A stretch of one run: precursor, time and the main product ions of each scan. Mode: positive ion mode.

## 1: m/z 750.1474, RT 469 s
m/e	RA
709.3779	100
711.3772	46
710.3784	42
712.3783	18
693.3481	12
694.3549	7
695.3542	7
333.0705	7
631.4166	7
447.1474	5
521.2015	5
713.3817	4
653.3245	4
696.3456	4
656.3038	4
331.1377	4
632.4267	3
449.1591	3
442.2972	3
487.1862	3
679.4524	3
597.2544	3

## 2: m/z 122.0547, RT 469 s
m/e	RA
106.0647	100
107.0728	60
107.1044	35
107.0138	28

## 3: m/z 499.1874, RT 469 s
m/e	RA
180.0595	100
251.1418	89
420.2220	89
226.9487	84
383.1469	78
158.9642	69
246.8487	64
209.0782	62
347.2161	61
485.2830	59
231.0738	53
428.2361	52
108.8582	47
497.2330	44
265.1499	41
497.3085	39
377.2598	33
489.2370	33
252.8858	30
479.5521	28
431.4009	27
484.0562	20

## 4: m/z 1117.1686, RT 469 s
m/e	RA
471.1050	100
473.1006	81
172.1134	23
472.1003	23
116.0535	18
474.0967	15
473.0396	10
173.1177	9
174.1111	7
538.4005	7
153.9353	7
374.7089	7
537.3975	7
470.4603	6
569.3752	6
361.6600	6
559.9307	6
238.7793	6
471.0087	6
476.7233	6
420.7322	5
271.0417	5

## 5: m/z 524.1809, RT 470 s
m/e	RA
184.8948	100
522.5917	78
309.2764	74
418.1723	72
386.1878	68
270.3160	67
283.2640	61
514.4934	60
230.8077	56
303.1329	56
184.9394	54
268.2963	51
202.1181	50
251.9151	50
331.1805	49
372.1320	49
374.1582	47
438.2612	44
371.2419	43
456.4456	43
521.3146	43
392.2661	42

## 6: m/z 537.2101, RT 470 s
m/e	RA
371.1590	100
534.3376	100
369.2149	82
216.9208	63
163.9484	61
312.2168	58
182.8156	56
227.2058	56
515.3386	56
190.9971	55
535.4647	55
167.0568	54
216.9736	54
204.9093	52
422.1545	52
504.1945	52
534.4756	52
226.9448	51
518.7327	51
184.8882	50
522.2245	50
526.8420	50

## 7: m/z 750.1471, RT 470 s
m/e	RA
709.3779	100
711.3773	60
710.3839	59
693.3469	21
712.3752	19
694.3461	10
695.3469	9
653.3190	8
696.3491	7
387.2083	6
487.1818	6
631.4327	5
315.0518	5
655.2979	4
491.1897	4
713.3844	4
522.2381	3
363.2405	3
747.4977	3
389.2162	3
677.2951	3
506.1916	3

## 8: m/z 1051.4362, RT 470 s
m/e	RA
537.3918	100
538.3932	36
539.3941	10
129.9872	2
538.2632	2
537.2002	2
161.0359	2
202.0249	2
692.3487	2
331.6519	1
360.7072	1
529.2815	1
534.9128	1
485.3099	1
403.1296	1
509.7828	1
538.1265	1
310.3733	1
354.2312	1
451.9416	1
537.5046	1
312.9241	1

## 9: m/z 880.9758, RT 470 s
m/e	RA
471.1061	100
473.1012	68
172.1156	64
474.1010	24
116.0556	22
475.0970	17
472.1095	16
117.0580	15
286.0356	13
287.0285	10
226.9577	8
288.0284	7
395.1671	7
128.1402	7
345.0171	7
210.0696	7
320.8709	7
407.7101	7
712.4982	7
182.9125	6
118.0485	6
444.7227	6

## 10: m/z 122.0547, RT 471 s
m/e	RA
107.0712	100
106.0626	46
108.0831	23
120.0802	23

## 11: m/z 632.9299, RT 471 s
m/e	RA
158.9629	100
230.9954	93
598.9136	87
97.0964	85
234.9568	77
188.9835	75
293.8699	73
576.3928	72
147.0700	70
240.9156	70
341.3154	68
226.9514	67
215.1160	65
357.0796	65
521.2289	65
365.9730	63
154.9843	62
166.9667	62
309.9877	55
313.8754	55
460.0421	53
459.0138	52

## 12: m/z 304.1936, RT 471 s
m/e	RA
212.2402	100
216.1340	72
302.2463	50
187.1221	40
146.1013	37
174.0982	36
202.9964	36
162.0959	34
147.1207	32
127.8449	31
231.1618	28
144.0804	27
176.1127	26
185.0939	24
148.0976	24
133.0961	21
183.0902	21
289.1635	20
161.0991	18
249.1118	17
273.1464	13
218.1361	9

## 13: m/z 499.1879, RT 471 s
m/e	RA
497.3300	100
158.9661	84
429.3164	60
226.9568	53
230.9229	52
496.8254	49
369.2050	48
496.3198	48
487.5134	47
156.1461	46
343.1380	45
352.2263	45
385.2110	45
458.3020	45
346.7827	43
422.7021	42
184.8773	41
495.3537	39
306.2356	37
496.3792	37
219.2192	35
284.9955	34

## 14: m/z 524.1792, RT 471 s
m/e	RA
522.5905	100
184.8881	88
134.1682	56
522.3791	55
521.3198	52
283.2610	50
296.3316	49
477.3064	49
143.0145	48
165.0895	48
284.8376	48
377.7475	48
458.3318	48
270.3249	46
290.1492	44
477.2281	42
337.1694	41
133.0663	37
211.0255	35
372.1671	35
449.3643	35
252.8699	34

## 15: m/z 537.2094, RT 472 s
m/e	RA
371.1694	100
534.3357	72
200.1115	68
283.2342	65
200.9598	61
148.0225	60
200.1650	60
114.0266	57
407.1998	54
392.4044	51
462.7438	50
512.1761	49
534.8621	49
129.9884	48
535.3824	48
515.5780	46
463.4548	45
526.6044	45
512.5005	44
165.0205	43
316.7946	43
215.0867	41

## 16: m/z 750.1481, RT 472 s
m/e	RA
709.3780	100
711.3749	50
710.3845	36
712.3802	16
693.3487	16
694.3492	10
695.3486	9
654.3098	6
387.2072	5
713.3856	5
335.0658	4
653.3180	4
696.3434	3
331.1390	3
631.4297	3
489.1949	3
385.2243	2
289.7967	2
632.4237	2
259.9195	2
686.4368	2
555.2096	2

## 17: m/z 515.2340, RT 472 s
m/e	RA
143.0154	100
115.0249	62
172.1159	56
158.9565	39
225.0479	24
471.0913	24
184.8854	23
242.8440	22
473.3792	21
473.0894	20
101.9647	20
173.1200	19
426.1509	19
465.2819	18
270.9469	18
369.2814	17
287.1667	17
512.3473	17
287.7775	15
473.3230	12

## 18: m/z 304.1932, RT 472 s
m/e	RA
302.2536	100
216.1381	82
212.2353	66
185.1182	37
162.1021	35
211.7721	34
135.0850	33
161.0940	33
170.1034	32
275.1566	31
192.0189	30
218.1511	30
147.0724	30
246.1458	28
247.1054	28
131.0854	26
213.2403	23
230.1462	23
245.0542	23
174.9869	18
289.8373	15
176.1103	10

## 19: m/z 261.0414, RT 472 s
m/e	RA
200.0974	100
197.0488	95
248.1201	88
220.8902	77
259.1372	74
233.1055	70
259.1020	67
246.0959	35
97.0003	23

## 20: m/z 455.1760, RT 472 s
m/e	RA
184.8935	100
385.1628	98
284.2231	90
343.1711	86
186.8907	82
453.5042	76
310.3101	67
252.8671	63
452.4579	47
422.4776	10

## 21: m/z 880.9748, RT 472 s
m/e	RA
473.1039	100
471.1046	99
172.1143	86
116.0554	32
472.1012	26
173.1177	25
268.0283	23
475.0957	20
286.0386	19
291.9827	17
474.1054	16
641.4133	16
537.1614	15
294.9456	14
353.8230	14
252.8785	14
467.7236	14
362.9211	14
117.0558	13
790.5096	13
270.0206	13
127.1482	12

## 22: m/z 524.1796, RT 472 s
m/e	RA
184.8840	100
226.9508	69
522.5909	69
485.3586	67
170.0852	66
283.2677	66
445.2853	64
184.8015	58
489.2815	58
281.0343	57
521.3287	57
282.9797	52
404.2452	52
273.1957	51
385.1836	48
448.9340	45
478.5115	42
346.8086	40
521.2015	36
513.2712	25

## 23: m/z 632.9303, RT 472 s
m/e	RA
226.9515	100
123.0833	78
429.2916	53
122.0960	50
227.0348	50
305.2125	50
630.4069	49
512.9331	48
209.0266	47
245.2006	47
252.8924	45
272.1769	43
321.2168	43
498.1882	43
158.9637	41
185.8935	41
164.9233	40
224.9344	40
184.8867	39
482.3766	39
629.3779	38
472.4271	37

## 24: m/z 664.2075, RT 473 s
m/e	RA
661.4742	100
226.9603	50
262.7604	50
106.0770	47
165.0076	47
481.2143	47
246.0364	46
254.9061	45
395.9051	45
223.0042	43
311.3032	43
661.4336	43
158.9664	41
175.1290	40
659.6465	40
383.1159	39
642.7090	39
662.1382	38
662.4735	38
283.2532	37
221.1357	37
580.2117	37

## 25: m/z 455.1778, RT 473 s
m/e	RA
184.8799	100
252.8796	100
355.2168	94
453.2920	90
455.1826	86
397.1615	82
301.2233	78
453.5255	75
206.0246	69
217.0526	69
185.8853	65
259.1274	65
387.2525	61
343.8385	59

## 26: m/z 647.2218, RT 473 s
m/e	RA
645.4919	100
322.1768	82
542.7803	79
617.9013	78
153.0076	76
279.9110	76
141.0457	75
139.0049	72
184.8861	70
132.0899	69
150.0951	69
226.9497	67
535.3204	67
155.0114	66
177.0570	64
222.9447	64
392.3155	64
423.2140	63
290.9156	61
310.8395	61
591.3922	61
121.0138	58

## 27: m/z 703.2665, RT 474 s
m/e	RA
226.9523	100
701.4749	52
591.3929	41
699.9678	40
699.4729	39
592.4022	37
243.9434	34
661.4521	34
359.9967	33
665.7743	33
343.1377	33
158.9644	32
600.7509	32
664.4038	32
585.4731	30
354.1860	30
418.7995	30
666.4472	30
276.1477	29
397.2289	29
184.8880	28
255.2367	28

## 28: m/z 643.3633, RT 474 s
m/e	RA
137.0108	100
283.2653	93
640.4017	61
239.9649	47
144.0803	43
437.1538	43
627.6810	42
133.0891	41
384.8749	41
470.1757	39
155.0090	38
249.0708	38
283.2340	38
104.9812	35
412.3363	35
375.2795	34
473.1062	34
155.0263	34
278.0361	34
484.3936	34
637.3767	34
153.0103	33

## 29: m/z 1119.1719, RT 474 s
m/e	RA
471.1041	100
473.1035	100
172.1143	56
472.1093	39
474.0954	24
475.1003	22
116.0516	17
286.0307	14
743.7859	10
295.6983	8
298.0302	8
154.1431	8
357.1443	8
395.1418	8
435.3670	8
124.1189	8
129.9918	7
472.5363	7
243.9434	7
106.9378	7
201.8667	7
289.0351	7

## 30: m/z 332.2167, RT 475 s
m/e	RA
240.2644	100
241.2719	46
222.1019	43
162.9054	42
230.1615	40
174.1272	37
135.1106	36
166.8769	36
332.2169	33
119.0845	32
269.2659	29
225.0839	28

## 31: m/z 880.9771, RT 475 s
m/e	RA
471.1055	100
473.0986	61
172.1158	43
472.1080	27
474.1003	26
128.1452	18
362.9336	16
876.5999	15
473.3451	14
190.0769	13
391.2977	12
320.8533	12
176.8560	12
475.1049	12
158.9641	11
447.9482	11
720.7891	11
265.9677	11
270.0241	11
371.1659	11
268.0266	11
174.1009	10

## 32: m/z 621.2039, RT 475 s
m/e	RA
619.4396	100
458.0127	56
283.2947	53
472.1810	48
563.3043	48
206.1192	46
240.9498	46
162.9409	45
317.0572	43
353.2134	42
460.3242	42
619.4768	39
96.9201	38
310.3189	38
133.0893	37
306.9782	37
145.8898	36
259.0926	36
312.3085	36
226.9540	35
321.2884	35
211.9925	34

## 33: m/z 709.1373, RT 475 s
m/e	RA
642.4230	100
707.4672	59
486.1920	55
434.2133	51
245.0887	48
189.8246	46
219.0956	46
226.9448	44
707.5356	44
642.9202	43
706.7728	43
262.9383	42
302.2090	42
705.5616	41
200.9670	40
310.3174	38
311.2941	38
375.3495	38
641.4391	38
649.8898	38
371.1664	37
704.5047	37

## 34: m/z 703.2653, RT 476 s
m/e	RA
226.9500	100
591.3783	75
620.3853	75
620.4014	66
170.9977	49
356.3022	49
701.3544	49
479.2652	47
184.8829	46
315.0933	46
343.2156	46
620.8987	46
436.3226	45
294.8569	43
491.5607	43
665.9807	43
329.2317	42
570.1126	42
537.3787	41
559.4562	41
565.1669	41
625.0867	41

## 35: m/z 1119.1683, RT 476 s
m/e	RA
471.1036	100
473.1005	71
172.1152	45
472.1047	31
474.1053	14
116.0520	13
286.0314	13
476.0921	12
113.1146	7
541.8263	6
351.6776	6
203.0561	6
173.1280	6
323.7833	6
160.9603	6
175.1161	6
268.0222	6
471.3708	6
475.1081	5
284.1328	5
471.9128	5
277.1213	5

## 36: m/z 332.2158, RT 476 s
m/e	RA
240.2649	100
223.0580	48
303.0919	47
160.1104	43
172.1004	41
306.0965	41
317.0607	41
118.0615	40
177.0308	40
241.2711	39
251.1107	39
195.1037	35
330.3196	35
126.0868	34
273.0808	29
332.2134	28

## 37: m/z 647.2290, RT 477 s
m/e	RA
535.3179	100
291.1152	77
423.2044	56
121.0187	50
613.0929	50
390.9592	47
473.1285	46
645.4772	45
367.1583	43
487.4522	43
643.4335	41
593.3549	41
481.2412	38
613.4083	38
644.4330	37
147.1160	36
480.2637	35
119.0866	34
184.8886	34
415.3047	34
619.3824	34
643.9417	34

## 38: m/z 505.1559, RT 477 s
m/e	RA
503.3271	100
236.1482	90
158.9666	68
263.0544	68
480.8832	68
345.8089	67
344.2377	62
465.1660	62
326.8130	60
382.3261	60
438.2537	58
344.7771	57
459.3809	57
447.3417	55
447.3839	53
502.3999	53
341.2899	52
431.9972	52
371.1522	50
487.3116	50
503.3863	50
184.8937	48

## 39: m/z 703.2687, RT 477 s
m/e	RA
591.3822	100
479.2626	98
304.2707	68
592.3875	63
207.0565	57
293.0786	53
603.4172	53
296.9140	52
447.5305	52
480.2639	51
406.1840	49
593.3716	49
622.4115	49
116.9933	48
367.1398	48
213.1063	47
330.2395	47
226.9604	46
227.1695	46
291.1227	46
327.0787	46
519.3444	46

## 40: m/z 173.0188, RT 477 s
m/e	RA
159.0932	100
156.0829	65
141.0007	64
160.1022	56
143.0619	53
115.0553	51
158.0993	44
145.0758	43
117.0536	38
171.0911	33
147.0819	25

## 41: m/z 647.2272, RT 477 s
m/e	RA
189.1639	100
213.0802	95
645.4987	94
535.3007	76
477.2320	69
442.0235	63
644.5822	63
153.0045	61
514.5658	61
643.9153	59
118.9974	58
291.1057	58
195.0728	57
235.0491	57
365.1126	57
537.3363	57
288.1724	56
442.2902	56
137.0070	55
301.2025	55
535.3314	54
588.4771	54

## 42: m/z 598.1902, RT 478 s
m/e	RA
596.3857	100
169.2011	94
577.9032	82
159.9667	79
196.9816	74
329.2477	74
124.8893	73
133.0891	71
179.0061	71
180.9767	68
540.1630	68
595.0082	68
596.4850	68
351.2181	67
557.3013	67
490.7835	65
154.0070	64
158.9603	64
210.1185	64
336.1758	64
142.9358	62
365.2458	62

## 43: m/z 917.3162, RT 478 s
m/e	RA
351.1085	100
915.6240	85
677.9922	76
745.5013	68
333.0969	65
305.1021	64
857.6064	60
291.1261	52
746.5041	51
748.5110	51
914.6648	50
433.9513	50
913.5316	48
857.5566	47
858.5922	47
565.9493	45
241.0822	44
289.1061	44
378.1650	44
529.2883	44
915.6786	44
239.1454	43

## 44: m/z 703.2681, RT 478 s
m/e	RA
591.3826	100
479.2678	76
592.3877	63
158.9653	52
701.4749	44
367.1308	41
329.2445	33
129.9780	30
194.0430	30
415.2839	28
432.1705	28
621.4192	28
336.1249	28
359.2307	28
590.4973	28
649.8180	28
679.8784	27
641.4232	26
226.9409	26
701.3431	26
333.2049	24
335.1659	24

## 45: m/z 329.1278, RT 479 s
m/e	RA
182.9340	100
171.1016	57
285.1432	48
310.1978	46
240.2577	35
326.2048	35
297.1440	30
196.9147	29
326.3846	28
261.1177	20
304.1077	20
141.0575	16

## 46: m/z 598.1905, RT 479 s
m/e	RA
577.3917	100
589.8736	98
433.2718	91
180.9849	89
412.2234	89
334.3466	84
179.9154	81
211.1556	81
258.1992	79
178.9024	77
240.0976	75
596.3055	75
144.0755	74
213.0118	74
532.3563	74
554.4158	74
584.5250	74
294.8908	72
366.2432	70
155.1032	68
184.8827	68
329.2205	68

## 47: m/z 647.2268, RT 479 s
m/e	RA
195.0701	100
645.4514	61
171.0154	59
347.1867	57
250.1935	54
643.4315	54
624.3499	52
281.1479	51
645.5220	51
371.1616	49
548.5268	48
121.0142	46
188.1362	46
392.3098	46
576.7367	46
644.4310	46
137.0080	45
174.0640	45
374.3125	45
515.4785	45
561.1234	45
138.0060	44

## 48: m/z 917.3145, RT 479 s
m/e	RA
789.9938	100
857.6205	80
859.6096	65
805.5323	56
269.1905	49
570.3116	46
433.9930	44
271.1140	43
300.8850	43
371.1619	41
731.5200	41
156.0888	39
334.1137	39
275.0773	38
293.0973	38
173.1488	37
445.2474	37
503.2875	37
807.4880	36
599.8684	35
858.5833	35
258.8809	35

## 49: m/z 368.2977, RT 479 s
m/e	RA
184.8881	100
349.2777	100
320.1439	98
211.7894	85
150.1269	79
366.2166	79
197.1549	67
351.1736	65
324.3263	62
284.1325	54
252.0322	44
207.0430	33

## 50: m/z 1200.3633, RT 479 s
m/e	RA
689.3510	100
219.1741	89
226.9548	87
862.5952	85
362.7588	82
1180.6631	82
685.4478	80
879.6066	80
177.9586	78
465.2347	76
504.2187	76
655.0440	76
1198.2351	76
310.0086	75
374.1508	75
659.1561	75
349.8471	73
934.1177	73
712.4130	71
1195.5773	71
733.4861	69
921.5806	69

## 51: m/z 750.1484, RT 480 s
m/e	RA
709.3799	100
710.3833	53
711.3812	44
712.3784	22
693.3475	18
695.3484	12
694.3503	10
654.3151	5
653.3161	5
677.3228	4
387.2097	4
487.1840	4
713.3846	4
333.0673	3
655.3048	3
251.0923	3
631.4261	3
747.5258	3
748.5161	3
315.0570	2
505.1991	2
696.3447	2

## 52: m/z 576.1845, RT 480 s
m/e	RA
574.4530	100
573.4104	93
570.8968	92
122.0631	87
133.0835	83
540.8815	83
373.1546	80
510.3223	77
473.3275	75
561.2746	72
574.2829	68
168.9452	67
393.2094	67
436.9629	65
574.4044	65
574.5357	65
379.0330	62
573.6440	62
288.1525	60
470.3402	60
456.3401	55
503.1629	55

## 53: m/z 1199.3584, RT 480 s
m/e	RA
564.2160	100
284.8209	98
786.3578	92
465.1877	90
922.6041	90
164.1167	86
900.6183	85
218.2067	81
201.0841	80
839.1304	80
537.3986	76
524.8249	75
219.1763	73
789.4752	73
901.6190	73
203.1496	71
329.2280	71
388.8526	71
528.2959	71
1053.0754	71
171.0809	69
572.1434	69

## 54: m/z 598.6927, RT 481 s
m/e	RA
180.9916	100
256.9473	85
164.9899	84
554.3881	82
596.6094	80
342.7732	76
554.3459	76
283.2544	75
215.1190	73
120.9902	71
185.8800	69
551.1967	69
184.8963	67
501.1336	67
505.3394	65
189.0602	64
555.8605	64
596.3906	62
520.4387	60
557.5793	60
226.9429	58
330.2534	58

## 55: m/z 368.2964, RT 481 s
m/e	RA
246.7490	100
224.1293	90
123.0811	87
353.2057	83
325.3142	81
129.9827	77
337.8757	77
282.2772	67
292.1257	63
234.0364	60
189.7861	19
169.9089	10
308.8098	10

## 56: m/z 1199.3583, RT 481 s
m/e	RA
219.1774	100
922.5856	58
788.4803	39
921.6019	37
921.5687	36
899.6074	27
900.6039	27
676.3712	26
785.3203	25
823.6250	25
201.9544	23
675.3252	23
1195.4409	21
847.1290	21
220.1870	20
565.2379	20
732.4171	20
106.9561	19
563.2239	19
899.0932	19
923.5980	19
216.9239	19

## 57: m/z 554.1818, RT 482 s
m/e	RA
552.3448	100
551.6390	94
552.4390	87
256.2619	81
215.1278	79
248.9361	77
552.1631	77
282.2739	73
465.2651	73
525.2837	73
551.3490	68
116.0675	63
225.0988	63
540.9048	63
552.6464	63
184.8927	61
472.3792	61
518.3388	61
386.0477	60
551.3928	60
216.9327	58
518.6697	58

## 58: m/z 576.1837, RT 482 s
m/e	RA
573.4035	100
573.3487	77
311.2963	68
335.1481	68
254.8334	61
519.3407	61
572.6388	61
227.2029	60
400.2220	59
280.8912	57
495.2521	57
541.8726	55
269.2104	53
524.0640	53
574.3678	53
574.4067	53
369.1632	52
572.9008	52
441.2922	51
574.4634	51
574.5470	51
332.8275	49

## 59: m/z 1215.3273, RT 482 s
m/e	RA
705.5721	100
618.7683	92
554.3930	81
493.2964	76
207.1377	69
126.1069	66
918.5992	66
306.9014	63
1212.2628	63
261.1019	61
620.7949	61
226.9660	60
227.9445	60
566.8762	58
1213.2955	58
606.1591	56
686.3920	56
780.0807	55
1151.0897	53
311.9182	52
465.2253	52
1213.7393	52

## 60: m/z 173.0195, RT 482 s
m/e	RA
156.0815	100
159.0934	41
143.0574	40
145.0747	36
115.0568	31
157.0852	28
160.0953	27
130.0689	26
146.0798	22

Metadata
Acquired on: maXis
Preparation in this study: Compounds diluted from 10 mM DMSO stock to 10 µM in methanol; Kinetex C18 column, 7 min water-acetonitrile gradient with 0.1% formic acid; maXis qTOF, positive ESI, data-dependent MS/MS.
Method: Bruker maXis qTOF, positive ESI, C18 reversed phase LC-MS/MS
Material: natural product library compound MLS000697746
Run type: standard
Title: NIH Natural Products Library
